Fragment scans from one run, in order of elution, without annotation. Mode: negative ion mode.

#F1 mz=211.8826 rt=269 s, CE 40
63.963   6
126.905   22
201.071   41
202.079   97
202.978   4
203.087   100

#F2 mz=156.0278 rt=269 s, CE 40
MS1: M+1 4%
51.598   7
74.025   100
81.217   8
141.314   7

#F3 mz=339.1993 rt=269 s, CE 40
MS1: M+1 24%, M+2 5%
60.988   3
88.008   3
92.929   4
183.013   6
201.072   45
202.079   100
203.087   95
233.933   4
332.327   3
339.200   12

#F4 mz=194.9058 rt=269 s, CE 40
54.187   82
60.368   84
61.007   100
67.401   98
68.364   93
69.315   97
72.007   84
125.754   92
150.096   87
153.364   95

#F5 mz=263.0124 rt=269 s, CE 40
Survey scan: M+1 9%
59.014   13
201.071   43
202.079   100
202.978   4
203.087   93

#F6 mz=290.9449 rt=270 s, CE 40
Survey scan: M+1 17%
59.014   4
116.929   16
201.071   43
202.079   83
203.087   100
283.238   4

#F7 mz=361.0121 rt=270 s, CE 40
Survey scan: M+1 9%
135.006   5
153.017   4
201.071   42
202.079   87
203.087   100
217.010   4
217.988   3

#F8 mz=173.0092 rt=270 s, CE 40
78.522   8
154.948   100

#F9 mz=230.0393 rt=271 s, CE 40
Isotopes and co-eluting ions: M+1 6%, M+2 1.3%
61.988   100
67.984   3
71.905   2
109.042   2
127.051   4
145.062   17
201.071   35
202.079   69
202.978   3
203.087   65

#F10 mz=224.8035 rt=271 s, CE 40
96.090   4
126.905   9
201.072   40
202.079   93
203.087   100
224.803   21

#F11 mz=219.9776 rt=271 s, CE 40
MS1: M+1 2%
61.988   36
63.927   3
70.904   3
104.914   3
135.030   6
201.071   44
202.079   100
203.087   98
205.142   3

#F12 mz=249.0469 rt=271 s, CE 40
51.022   3
104.879   4
167.044   23
201.071   47
202.058   3
202.079   94
202.978   6
203.087   100

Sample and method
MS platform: Thermo Orbitrap Exploris 120
Study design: Intestinal epithelial cell-specific TIGAR knockout mice were compared with floxed control mice to test whether accumulation of 6-phosphogluconate and lactate seen in TIGAR-knockout cells is conserved in vivo. Colon tissue from three mice per genotype was analysed by untargeted metabolomics.
Run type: pooled QC
Method: QC scan range m/z 150-400
Run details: chromatography: HILIC; Atlantis Premier BEH Z-HILIC Column (2.1 × 100 mm, 1.7 μm); material: Colon
Data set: Untargeted metabolomics of the colon tissues from TIGARf/f mice and TIGARf/fVil1-Cre mice
